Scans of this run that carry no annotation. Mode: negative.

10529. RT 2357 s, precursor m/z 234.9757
strong (>30%): 59.0133
medium (5-30%): 175.9626 131.9728

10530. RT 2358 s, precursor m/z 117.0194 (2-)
strong (>30%): 73.0291
medium (5-30%): 117.0194 99.0088

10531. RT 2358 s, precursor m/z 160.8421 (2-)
strong (>30%): 160.8422
weak (<5%): 125.9003

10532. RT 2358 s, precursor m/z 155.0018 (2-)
strong (>30%): 172.9582 150.4138 131.1249 127.8903 124.9061 124.8179 118.4809 118.1562 110.1454 109.7655 96.9695 95.0501 93.4318 91.6321 88.2518 83.2024 75.8931 72.9928 64.8892 61.0419 59.0133 50.3704

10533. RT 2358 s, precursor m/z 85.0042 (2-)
strong (>30%): 85.0041
medium (5-30%): 57.9929
weak (<5%): 95.8109 93.2877 80.9459 76.4327 64.3703 56.5332 53.0366 51.5403 50.2557 50.0448

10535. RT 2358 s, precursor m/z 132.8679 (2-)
strong (>30%): 132.8680 115.0037 71.0134
medium (5-30%): 89.0243 72.9927

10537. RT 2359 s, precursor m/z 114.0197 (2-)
strong (>30%): 114.0197 96.0090
medium (5-30%): 129.7293 72.9928 72.0087
weak (<5%): 111.6843 98.6172 83.1693 77.8918 76.8760 73.5458 69.4579 69.3543 67.9013 65.0361 58.6441 52.3458 52.0187 51.8702

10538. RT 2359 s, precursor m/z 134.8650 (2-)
strong (>30%): 134.8654
weak (<5%): 140.2114 137.0567 129.1017 107.4919 107.0501 91.0553 76.9697 69.1518 65.8747 65.5179 64.8755 62.9568 55.7638

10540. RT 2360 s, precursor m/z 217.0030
strong (>30%): 174.9926 59.0133
medium (5-30%): 217.0032

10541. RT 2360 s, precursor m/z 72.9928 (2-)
strong (>30%): 72.9927
weak (<5%): 83.6809 81.5280 80.9951 70.4721 61.5622 61.2364 58.7175 58.3665 51.9801 50.4417

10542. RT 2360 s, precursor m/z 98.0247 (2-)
strong (>30%): 98.0248
weak (<5%): 119.5263 112.0084 102.9011 72.6200 72.4962 64.6871 57.1866 51.0442

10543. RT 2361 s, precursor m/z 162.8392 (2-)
strong (>30%): 162.8392
weak (<5%): 119.0502

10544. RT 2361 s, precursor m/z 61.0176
strong (>30%): 61.0176
medium (5-30%): 60.9880
weak (<5%): 60.9926

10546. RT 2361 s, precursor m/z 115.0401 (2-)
strong (>30%): 115.0401 71.0498
medium (5-30%): 97.0295 71.0134 59.0133
weak (<5%): 69.0341

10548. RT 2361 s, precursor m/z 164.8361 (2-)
strong (>30%): 164.8362
weak (<5%): 174.3526 168.3255 152.9760 132.6903 121.0297 120.8211 119.9247 108.5424 93.0345 72.8412 65.9617

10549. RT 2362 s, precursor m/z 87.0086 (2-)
strong (>30%): 87.0086
medium (5-30%): 102.1833 95.8664 89.3080 71.8112 70.0430 59.5363 59.2978 57.6451 55.9572 54.9287 53.3064 51.6401

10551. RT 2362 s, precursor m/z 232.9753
strong (>30%): 59.0133
medium (5-30%): 188.9857

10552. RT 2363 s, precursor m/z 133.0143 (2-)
strong (>30%): 133.0143 115.0037 71.0134
medium (5-30%): 89.0242 72.9928
weak (<5%): 59.0132

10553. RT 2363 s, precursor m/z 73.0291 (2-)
strong (>30%): 73.0291
weak (<5%): 61.5914 51.3882

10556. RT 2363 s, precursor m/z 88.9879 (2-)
strong (>30%): 88.9878 60.9926 59.0133
medium (5-30%): 91.6323
weak (<5%): 96.8124 91.9872 91.6347 84.1500 74.6173 72.9542 72.2925 71.2909 71.0134 70.7076 56.6601 56.5680 55.2478 52.5221 50.3950

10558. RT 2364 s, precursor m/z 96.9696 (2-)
strong (>30%): 78.9587
medium (5-30%): 96.9696

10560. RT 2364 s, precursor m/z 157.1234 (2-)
strong (>30%): 157.1234
medium (5-30%): 113.0972 97.0658 75.0083 59.0132
weak (<5%): 139.0766 134.0467 114.9884 114.1667 113.0768 113.0607 111.6199 111.0815 95.0500 93.9872 91.4627 77.6642 66.0228 57.0338 53.4304 52.3127 50.7240

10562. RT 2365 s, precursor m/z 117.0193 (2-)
strong (>30%): 73.0291
medium (5-30%): 117.0194 99.0088

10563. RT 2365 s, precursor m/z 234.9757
strong (>30%): 59.0133
medium (5-30%): 175.9625 131.9727

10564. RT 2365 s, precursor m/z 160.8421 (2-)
strong (>30%): 160.8422
weak (<5%): 125.8998

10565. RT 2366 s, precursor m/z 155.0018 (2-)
strong (>30%): 172.9581 137.0610 113.0605 59.0133
medium (5-30%): 173.0095 169.0005 161.5127 160.2062 158.0075 146.6163 136.8040 136.6263 117.7795 114.8491 111.8390 100.1486 95.0500 86.8884 79.6569 63.5080 59.5396 57.4104

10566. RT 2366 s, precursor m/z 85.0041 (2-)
strong (>30%): 85.0041
medium (5-30%): 57.9928
weak (<5%): 99.2518 95.0039 91.6322 87.7489 76.3716 71.0776 65.8333 63.7366 52.1252

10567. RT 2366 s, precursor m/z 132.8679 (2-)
strong (>30%): 132.8679 115.0037 71.0134
medium (5-30%): 89.0242 72.9927

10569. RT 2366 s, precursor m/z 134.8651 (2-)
strong (>30%): 134.8654
weak (<5%): 119.2368 117.0083 107.0503 104.5549 97.1314 92.4268 91.6326 91.0552 85.4046 83.2843 76.9698 75.2789 75.0085 73.7398 59.4227 56.7824 55.4525 50.5426

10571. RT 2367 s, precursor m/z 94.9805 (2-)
strong (>30%): 94.9806 76.9697

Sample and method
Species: Mus musculus
MS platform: Thermo Exactive Plus Orbitrap
Material: bone marrow-derived macrophages
Genotype: wild type
Time: 9 h
Method: HILIC, negative mode
Treatment: cystine starvation plus LPS
Sample: chromatography: HILIC; XBridge BEH Amide (150 x 2.1mm, 2.5um)
Study: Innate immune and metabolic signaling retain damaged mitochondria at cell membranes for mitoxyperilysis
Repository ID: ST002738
